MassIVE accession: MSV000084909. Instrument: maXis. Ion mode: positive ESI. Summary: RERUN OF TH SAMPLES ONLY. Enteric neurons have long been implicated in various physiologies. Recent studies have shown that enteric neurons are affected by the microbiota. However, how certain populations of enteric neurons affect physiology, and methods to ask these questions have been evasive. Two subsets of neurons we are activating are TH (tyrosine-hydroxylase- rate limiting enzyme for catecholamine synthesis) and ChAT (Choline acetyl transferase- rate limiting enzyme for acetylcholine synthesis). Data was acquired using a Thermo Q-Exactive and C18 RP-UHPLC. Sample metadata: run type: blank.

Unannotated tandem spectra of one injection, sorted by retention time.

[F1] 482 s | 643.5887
[121.013 <44> 122.013 <6> 137.007 <55> 138.008 <7> 153.003 <48> 154.002 <5> 155.018 <33> 171.013 <100> 172.014 <13> 173.010 <8> 373.293 <8> 391.304 <82> 392.307 <28> 393.304 <9> 407.300 <6> 643.584 <47>]

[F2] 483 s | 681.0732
[348.321 <7> 350.275 <8> 351.285 <16> 353.283 <100> 354.285 <15> 359.279 <26> 359.781 <15> 360.283 <5> 368.285 <40> 368.786 <20> 369.286 <8> 679.415 <10>]

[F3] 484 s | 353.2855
[61.012 <56> 75.026 <76> 77.004 <80> 79.021 <25> 85.047 <28> 89.041 <14> 93.036 <31> 95.016 <45> 97.046 <46> 97.100 <19> 99.062 <91> 100.062 <22> 101.041 <35> 103.057 <22> 107.052 <34> 111.062 <29> 113.078 <72> 115.057 <27> 117.072 <100> 127.092 <21> 129.071 <22> 131.088 <51> 143.087 <16> 145.102 <16> 147.084 <27> 295.279 <20> 313.290 <31> 331.298 <15>]

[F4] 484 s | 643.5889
[121.013 <42> 122.012 <4> 137.008 <52> 138.008 <7> 139.006 <5> 153.002 <49> 154.002 <6> 155.018 <29> 171.013 <100> 172.013 <11> 173.009 <7> 373.292 <8> 389.289 <4> 391.304 <87> 392.305 <28> 393.303 <8> 407.297 <5> 643.583 <46>]

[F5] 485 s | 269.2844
[67.054 <9> 69.069 <14> 83.085 <30> 95.084 <20> 97.102 <27> 100.973 <25> 111.117 <9> 116.968 <45> 134.978 <32> 141.024 <9> 145.100 <9> 152.993 <14> 161.101 <9> 167.005 <10> 175.108 <10> 176.120 <10> 179.103 <11> 185.011 <9> 185.127 <12> 189.121 <12> 194.132 <18> 203.136 <39> 204.135 <10> 212.144 <57> 221.030 <8> 221.148 <100> 223.144 <8> 247.100 <16>]

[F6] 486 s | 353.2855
[61.011 <54> 75.026 <56> 77.005 <63> 79.021 <21> 85.047 <20> 89.042 <14> 93.036 <23> 95.015 <37> 97.046 <50> 99.062 <98> 100.065 <13> 101.041 <36> 103.056 <10> 107.051 <14> 111.062 <29> 111.116 <10> 113.078 <50> 115.057 <19> 117.072 <100> 118.072 <11> 127.092 <15> 131.088 <50> 135.083 <26> 147.083 <29> 295.280 <18> 313.290 <26> 324.330 <10> 331.302 <15>]

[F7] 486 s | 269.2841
[81.070 <19> 95.085 <17> 97.100 <15> 100.973 <38> 109.101 <12> 116.968 <31> 119.085 <11> 123.117 <9> 130.986 <8> 132.964 <9> 134.978 <29> 152.985 <19> 170.999 <10> 176.123 <10> 185.009 <15> 185.126 <27> 189.125 <16> 194.133 <18> 198.132 <10> 203.021 <11> 203.138 <34> 207.131 <14> 211.083 <10> 212.143 <71> 213.135 <8> 221.147 <100> 223.142 <8> 257.125 <8>]

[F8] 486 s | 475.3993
[118.997 <4> 121.013 <39> 137.008 <64> 138.007 <12> 139.003 <5> 139.029 <5> 153.002 <48> 154.003 <8> 155.018 <31> 171.012 <100> 172.011 <18> 173.010 <8> 173.131 <8> 205.103 <8> 206.110 <4> 221.104 <6> 223.118 <16> 224.117 <7> 239.110 <16> 240.110 <5> 307.111 <5> 327.177 <13> 388.276 <5> 391.302 <13> 472.368 <8> 473.304 <6> 473.366 <23> 475.397 <18>]

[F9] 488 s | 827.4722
[359.280 <3> 368.283 <5> 393.299 <5> 455.283 <4> 457.290 <3> 497.379 <73> 498.381 <25> 499.380 <11> 827.466 <100>]

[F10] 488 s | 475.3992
[121.012 <37> 137.008 <47> 138.009 <8> 139.005 <6> 153.003 <57> 154.003 <8> 154.999 <10> 155.019 <32> 156.020 <7> 156.996 <7> 157.016 <7> 171.013 <100> 172.014 <16> 173.009 <13> 221.102 <6> 223.114 <9> 239.113 <22> 240.115 <6> 327.173 <9> 357.188 <6> 387.198 <7> 391.304 <16> 393.298 <7> 417.204 <6> 472.304 <6> 472.363 <13> 473.298 <9> 473.364 <20>]

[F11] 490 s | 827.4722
[368.283 <4> 393.297 <4> 457.291 <5> 497.286 <5> 497.380 <100> 498.380 <40> 499.380 <13> 827.467 <43>]

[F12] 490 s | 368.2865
[71.086 <8> 83.049 <14> 101.059 <98> 111.043 <94> 129.054 <100> 147.064 <19> 167.001 <4> 185.011 <11> 203.023 <7> 212.145 <5> 221.032 <7> 221.150 <6> 266.999 <7> 268.976 <5> 285.007 <21> 299.059 <7> 324.326 <12> 359.249 <6> 368.283 <8>]

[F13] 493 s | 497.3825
[121.012 <6> 137.007 <13> 153.002 <13> 155.018 <11> 171.013 <25> 203.019 <4> 212.141 <6> 221.148 <11> 239.109 <6> 240.268 <6> 268.301 <8> 269.298 <7> 296.331 <4> 333.160 <8> 350.274 <6> 359.281 <5> 359.782 <8> 368.286 <8> 368.785 <7> 381.261 <14> 387.255 <5> 459.307 <5> 471.288 <8> 478.535 <4> 494.561 <30> 495.292 <36> 495.567 <21> 497.378 <100>]

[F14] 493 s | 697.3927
[183.061 <15> 197.078 <13> 211.093 <30> 214.132 <19> 272.135 <19> 285.145 <17> 286.151 <23> 287.124 <14> 316.162 <33> 329.169 <43> 331.151 <20> 345.167 <23> 373.196 <45> 374.203 <13> 393.295 <26> 394.299 <25> 404.176 <12> 431.201 <11> 446.224 <82> 447.228 <22> 455.295 <46> 456.298 <20> 566.281 <13> 608.328 <100> 609.333 <34> 625.333 <12> 695.536 <14> 697.388 <25>]

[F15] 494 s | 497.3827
[121.014 <8> 137.007 <12> 153.003 <11> 155.018 <8> 171.012 <24> 205.110 <4> 221.147 <9> 223.091 <4> 239.110 <4> 240.266 <6> 242.142 <5> 251.086 <3> 268.299 <14> 269.298 <4> 296.328 <4> 315.143 <4> 333.157 <7> 359.277 <8> 368.288 <8> 368.783 <8> 381.257 <6> 387.258 <5> 411.275 <4> 478.529 <5> 494.563 <23> 495.291 <37> 495.565 <11> 497.377 <100>]

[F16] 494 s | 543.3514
[174.012 <33> 188.028 <65> 202.044 <28> 211.124 <20> 215.052 <46> 216.055 <18> 229.070 <19> 271.116 <46> 285.129 <21> 287.108 <97> 288.110 <25> 317.119 <18> 329.156 <20> 359.165 <19> 371.200 <22> 399.232 <24> 413.248 <17> 427.264 <20> 441.279 <23> 455.294 <100> 456.297 <43> 523.406 <44> 525.338 <32> 526.338 <17> 540.350 <18> 541.330 <51> 541.415 <36> 543.345 <49>]

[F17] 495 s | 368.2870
[83.048 <13> 101.059 <100> 111.043 <90> 129.053 <100> 147.065 <11> 185.011 <12> 203.022 <10> 221.033 <9> 221.149 <6> 242.143 <5> 266.998 <10> 268.976 <5> 285.009 <25> 299.061 <12> 324.327 <7> 326.340 <4>]

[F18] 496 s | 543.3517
[174.012 <23> 188.029 <41> 201.036 <17> 202.044 <21> 211.125 <14> 215.052 <20> 271.116 <20> 285.129 <15> 286.135 <15> 287.109 <83> 315.140 <20> 329.152 <15> 343.172 <14> 357.156 <14> 359.167 <16> 371.202 <19> 413.246 <22> 427.265 <15> 441.282 <20> 455.296 <100> 456.297 <28> 523.411 <31> 524.413 <14> 525.335 <18> 540.355 <15> 541.329 <43> 541.420 <35> 543.348 <35>]

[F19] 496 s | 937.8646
[164.985 <2> 179.001 <5> 180.979 <2> 194.995 <6> 195.995 <2> 197.010 <6> 198.011 <1> 198.990 <2> 210.990 <3> 213.006 <8> 214.007 <1> 214.987 <4> 216.995 <1> 229.000 <9> 231.015 <1> 232.995 <2> 247.010 <4> 431.279 <1> 435.274 <8> 436.278 <4> 437.277 <1> 446.223 <1> 449.292 <7> 450.293 <2> 451.288 <1> 607.415 <1> 609.419 <2> 937.856 <100>]

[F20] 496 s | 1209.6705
[316.162 <1> 329.169 <2> 345.170 <2> 374.205 <1> 391.202 <2> 567.250 <1> 605.302 <2> 606.313 <4> 607.319 <18> 608.326 <11> 609.333 <3> 610.341 <1> 624.324 <6> 625.330 <3> 735.453 <4> 736.453 <3> 737.467 <2> 1015.530 <3> 1016.536 <2> 1017.536 <1> 1205.621 <3> 1206.629 <5> 1207.647 <29> 1209.661 <100>]

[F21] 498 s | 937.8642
[164.984 <2> 179.000 <7> 179.999 <1> 180.980 <2> 194.995 <7> 195.996 <2> 197.010 <7> 198.010 <1> 198.990 <4> 210.990 <4> 213.006 <10> 214.006 <3> 214.985 <5> 229.001 <12> 230.000 <3> 231.014 <2> 232.995 <3> 247.011 <5> 417.270 <1> 435.274 <8> 436.275 <3> 437.274 <2> 449.292 <6> 450.294 <2> 451.285 <1> 469.279 <1> 685.575 <2> 937.857 <100>]

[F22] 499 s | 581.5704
[77.005 <41> 95.015 <82> 99.062 <15> 113.075 <15> 117.070 <34> 127.094 <11> 131.088 <38> 135.082 <13> 147.082 <15> 161.057 <14> 173.133 <12> 177.127 <12> 217.121 <82> 253.287 <49> 295.275 <13> 296.284 <12> 311.274 <25> 313.292 <45> 329.284 <75> 330.288 <18> 331.299 <51> 332.303 <21> 423.837 <11> 578.417 <12> 579.337 <25> 579.398 <35> 579.547 <13> 581.565 <100>]

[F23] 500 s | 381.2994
[99.044 <6> 112.075 <15> 140.070 <42> 254.283 <7> 256.299 <21> 280.295 <5> 324.327 <4> 336.325 <32> 337.326 <10> 338.340 <23> 364.319 <100> 365.322 <31> 366.334 <13> 381.301 <7>]

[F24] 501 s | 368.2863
[83.050 <9> 101.059 <100> 102.063 <6> 111.043 <91> 112.047 <5> 129.053 <100> 147.064 <13> 185.011 <9> 203.020 <8> 212.143 <7> 221.032 <9> 221.148 <9> 242.144 <5> 254.281 <9> 266.996 <4> 285.008 <10> 324.324 <11> 325.326 <5> 326.336 <5> 359.282 <4> 366.335 <8> 366.409 <4> 368.284 <5>]

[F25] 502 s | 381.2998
[85.100 <4> 95.085 <6> 100.074 <5> 109.029 <6> 111.117 <4> 112.076 <14> 123.116 <6> 129.047 <5> 140.070 <50> 187.042 <6> 209.048 <4> 211.142 <5> 256.298 <24> 270.319 <5> 280.301 <5> 324.328 <4> 331.206 <4> 336.325 <33> 337.324 <14> 338.340 <38> 339.339 <8> 364.318 <100> 365.323 <23> 366.334 <17> 379.167 <5> 379.200 <7> 381.296 <23>]

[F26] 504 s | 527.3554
[169.095 <15> 171.014 <4> 187.107 <14> 241.118 <5> 259.128 <4> 268.296 <5> 271.126 <4> 283.261 <7> 287.110 <9> 296.330 <5> 310.307 <4> 455.293 <4> 507.411 <21> 508.416 <7> 509.403 <4> 524.578 <18> 525.287 <11> 525.337 <100> 525.425 <21> 525.577 <7> 527.351 <77>]

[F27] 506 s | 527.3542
[86.059 <5> 169.095 <9> 171.013 <4> 187.107 <12> 188.029 <7> 241.117 <5> 268.299 <8> 271.123 <5> 283.263 <4> 287.110 <7> 296.328 <5> 455.297 <8> 507.413 <19> 508.412 <10> 509.400 <6> 524.575 <17> 525.291 <12> 525.336 <100> 525.424 <32> 525.578 <11> 527.351 <89>]

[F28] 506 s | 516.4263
[121.013 <8> 137.007 <12> 153.001 <19> 155.018 <9> 171.013 <37> 212.142 <11> 221.147 <33> 224.136 <10> 233.139 <21> 242.145 <35> 243.143 <8> 251.150 <11> 341.271 <8> 341.771 <6> 350.274 <20> 350.773 <10> 351.271 <9> 359.279 <66> 359.780 <37> 360.278 <12> 368.285 <100> 368.786 <60> 369.285 <25> 377.292 <7> 391.301 <8> 475.398 <7> 513.367 <52> 514.370 <30>]

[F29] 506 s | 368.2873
[83.049 <12> 101.059 <100> 102.063 <5> 111.043 <69> 129.053 <71> 147.063 <11> 203.021 <7> 221.033 <5> 221.147 <5> 242.145 <6> 266.997 <10> 285.007 <19> 299.063 <8> 324.323 <11> 359.780 <4> 368.282 <5>]

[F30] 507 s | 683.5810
[171.013 <4> 353.283 <100> 354.285 <25> 355.284 <6> 359.280 <12> 359.781 <6> 368.284 <16> 368.785 <10> 369.286 <5> 391.304 <5>]
